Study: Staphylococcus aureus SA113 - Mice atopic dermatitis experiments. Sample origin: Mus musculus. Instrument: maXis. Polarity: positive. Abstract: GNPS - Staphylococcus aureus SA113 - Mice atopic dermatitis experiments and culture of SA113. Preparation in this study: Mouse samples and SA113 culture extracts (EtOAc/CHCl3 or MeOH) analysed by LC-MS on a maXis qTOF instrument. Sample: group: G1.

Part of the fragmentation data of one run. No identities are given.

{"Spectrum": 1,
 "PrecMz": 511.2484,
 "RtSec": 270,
 "mz_values": [95.049, 227.125, 253.144, 267.122, 381.196, 491.269, 509.247, 509.283, 509.328, 511.254],
 "intensity_values": [8, 9, 14, 21, 10, 12, 18, 8, 10, 100]}

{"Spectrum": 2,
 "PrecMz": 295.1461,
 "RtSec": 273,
 "mz_values": [95.050, 101.045, 107.048, 136.114, 155.092, 177.115, 181.081, 197.078, 293.204, 295.149],
 "intensity_values": [3, 3, 15, 3, 4, 3, 4, 4, 9, 100]}

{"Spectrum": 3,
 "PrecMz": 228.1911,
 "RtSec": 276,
 "mz_values": [95.084, 96.092, 113.094, 137.100, 157.107, 175.145, 193.159, 194.165, 209.121, 211.169],
 "intensity_values": [51, 28, 25, 40, 24, 85, 100, 33, 22, 49]}

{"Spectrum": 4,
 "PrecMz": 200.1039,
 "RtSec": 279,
 "mz_values": [95.088, 106.071, 109.054, 125.059, 125.097, 135.079, 153.093, 155.110, 181.122, 200.107],
 "intensity_values": [7, 6, 11, 5, 6, 10, 6, 8, 5, 100]}

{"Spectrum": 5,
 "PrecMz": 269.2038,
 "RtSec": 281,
 "mz_values": [83.085, 183.096, 193.127, 211.164, 215.187, 233.189, 251.199, 252.157, 266.151, 267.154],
 "intensity_values": [28, 25, 26, 23, 26, 33, 100, 23, 31, 33]}

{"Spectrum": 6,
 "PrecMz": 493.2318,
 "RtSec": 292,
 "mz_values": [97.104, 211.173, 227.128, 279.112, 433.219, 473.269, 474.282, 475.261, 491.248, 491.306],
 "intensity_values": [24, 25, 70, 26, 33, 100, 27, 30, 33, 54]}

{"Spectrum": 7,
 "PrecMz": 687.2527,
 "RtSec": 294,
 "mz_values": [131.087, 137.058, 163.075, 175.095, 197.079, 219.095, 359.204, 637.344, 653.341, 685.347],
 "intensity_values": [61, 54, 43, 46, 50, 44, 46, 46, 54, 100]}

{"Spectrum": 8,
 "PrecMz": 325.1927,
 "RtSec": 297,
 "mz_values": [228.109, 231.047, 261.191, 277.185, 279.195, 305.181, 307.193, 309.205, 323.131, 323.239],
 "intensity_values": [100, 93, 77, 82, 82, 75, 70, 88, 75, 99]}

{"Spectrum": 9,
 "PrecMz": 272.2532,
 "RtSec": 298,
 "mz_values": [135.118, 151.036, 167.066, 227.157, 236.240, 237.216, 254.248, 255.174, 255.247, 272.254],
 "intensity_values": [3, 3, 3, 3, 4, 3, 100, 3, 19, 11]}

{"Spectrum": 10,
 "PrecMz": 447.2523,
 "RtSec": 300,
 "mz_values": [227.126, 245.136, 246.144, 259.150, 260.154, 273.174, 277.146, 383.209, 412.280, 429.241],
 "intensity_values": [99, 100, 12, 59, 15, 16, 11, 13, 14, 38]}

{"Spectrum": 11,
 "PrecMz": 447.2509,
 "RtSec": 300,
 "mz_values": [171.098, 203.127, 213.112, 227.120, 231.122, 245.141, 259.156, 273.165, 429.255, 430.244],
 "intensity_values": [29, 29, 39, 31, 34, 62, 57, 28, 100, 43]}

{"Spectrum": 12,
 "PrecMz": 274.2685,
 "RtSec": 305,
 "mz_values": [98.067, 98.970, 123.085, 126.096, 139.108, 141.076, 238.256, 256.266, 267.104, 274.270],
 "intensity_values": [11, 10, 9, 9, 10, 8, 12, 38, 9, 100]}

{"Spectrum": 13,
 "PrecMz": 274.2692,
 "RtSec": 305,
 "mz_values": [99.047, 107.070, 115.045, 125.080, 173.114, 233.119, 255.148, 256.253, 257.265, 274.271],
 "intensity_values": [9, 7, 8, 7, 7, 7, 7, 13, 10, 100]}

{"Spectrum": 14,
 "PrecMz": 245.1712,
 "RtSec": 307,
 "mz_values": [88.075, 97.089, 111.102, 138.864, 145.100, 154.126, 169.084, 180.125, 227.121, 228.158],
 "intensity_values": [94, 73, 100, 97, 92, 75, 77, 78, 78, 77]}

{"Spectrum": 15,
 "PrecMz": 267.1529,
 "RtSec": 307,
 "mz_values": [109.103, 119.050, 121.107, 139.072, 179.178, 208.126, 221.118, 243.040, 251.203, 267.156],
 "intensity_values": [5, 5, 5, 4, 4, 5, 4, 6, 8, 100]}

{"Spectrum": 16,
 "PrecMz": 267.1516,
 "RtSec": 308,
 "mz_values": [108.049, 139.144, 141.124, 149.100, 209.118, 220.071, 221.187, 233.195, 251.164, 261.074],
 "intensity_values": [69, 72, 100, 80, 80, 53, 64, 59, 58, 84]}

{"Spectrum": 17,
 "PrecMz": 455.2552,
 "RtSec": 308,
 "mz_values": [95.051, 124.090, 227.126, 239.126, 245.134, 267.156, 269.137, 295.159, 453.243, 455.260],
 "intensity_values": [6, 4, 6, 11, 4, 7, 5, 5, 8, 100]}

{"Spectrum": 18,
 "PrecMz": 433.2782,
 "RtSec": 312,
 "mz_values": [125.092, 171.136, 217.144, 273.171, 274.158, 274.178, 369.232, 415.267, 416.205, 416.268],
 "intensity_values": [14, 11, 38, 20, 6, 6, 8, 100, 6, 22]}

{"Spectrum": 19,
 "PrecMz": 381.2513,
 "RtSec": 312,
 "mz_values": [107.083, 109.063, 169.086, 176.082, 183.100, 207.102, 218.156, 327.186, 365.188, 379.240],
 "intensity_values": [38, 35, 30, 26, 42, 23, 25, 36, 42, 100]}

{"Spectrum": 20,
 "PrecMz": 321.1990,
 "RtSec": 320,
 "mz_values": [139.075, 157.101, 176.087, 177.069, 177.084, 184.103, 219.073, 243.105, 292.150, 321.203],
 "intensity_values": [6, 10, 5, 6, 9, 7, 6, 6, 5, 100]}

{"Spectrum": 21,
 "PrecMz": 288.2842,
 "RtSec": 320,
 "mz_values": [83.089, 109.102, 151.135, 188.096, 240.265, 241.273, 253.254, 270.279, 271.284, 288.288],
 "intensity_values": [3, 3, 3, 3, 10, 9, 3, 51, 9, 100]}

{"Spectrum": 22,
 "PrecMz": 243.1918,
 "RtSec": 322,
 "mz_values": [99.082, 166.164, 189.165, 191.179, 196.150, 207.140, 207.187, 221.027, 225.129, 243.194],
 "intensity_values": [24, 23, 23, 11, 17, 22, 12, 20, 26, 100]}

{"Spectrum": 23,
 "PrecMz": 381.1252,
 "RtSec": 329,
 "mz_values": [99.078, 124.081, 193.127, 209.120, 291.195, 363.213, 365.229, 379.207, 379.242, 381.129],
 "intensity_values": [10, 10, 9, 9, 9, 9, 15, 17, 41, 100]}

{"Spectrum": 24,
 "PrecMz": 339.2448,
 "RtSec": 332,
 "mz_values": [97.098, 111.117, 119.082, 183.076, 225.089, 231.051, 291.192, 337.043, 337.104, 337.231],
 "intensity_values": [4, 4, 4, 4, 4, 4, 6, 9, 100, 7]}

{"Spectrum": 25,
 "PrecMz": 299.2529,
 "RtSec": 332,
 "mz_values": [177.163, 181.113, 197.118, 205.194, 245.194, 252.263, 263.235, 282.277, 283.291, 299.255],
 "intensity_values": [5, 6, 6, 6, 5, 6, 7, 100, 9, 16]}

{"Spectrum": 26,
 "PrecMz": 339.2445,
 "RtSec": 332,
 "mz_values": [159.121, 207.130, 219.144, 221.169, 273.195, 293.180, 293.207, 337.103, 337.199, 337.229],
 "intensity_values": [7, 7, 8, 7, 7, 7, 17, 100, 17, 13]}

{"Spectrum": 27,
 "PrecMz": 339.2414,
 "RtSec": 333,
 "mz_values": [119.084, 121.101, 155.101, 193.084, 275.209, 293.211, 295.230, 321.187, 337.103, 337.235],
 "intensity_values": [8, 7, 7, 7, 7, 19, 9, 12, 100, 22]}

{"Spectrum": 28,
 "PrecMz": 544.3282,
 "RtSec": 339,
 "mz_values": [104.104, 146.983, 184.072, 185.074, 261.113, 337.269, 441.239, 483.255, 541.296, 542.322],
 "intensity_values": [3, 4, 100, 9, 2, 7, 2, 4, 3, 22]}

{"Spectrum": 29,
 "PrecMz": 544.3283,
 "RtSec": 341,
 "mz_values": [184.072, 185.076, 542.322],
 "intensity_values": [100, 3, 3]}

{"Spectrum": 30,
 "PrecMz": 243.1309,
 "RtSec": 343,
 "mz_values": [97.061, 99.047, 197.121, 207.104, 217.142, 225.186, 241.176],
 "intensity_values": [44, 55, 43, 16, 29, 100, 25]}
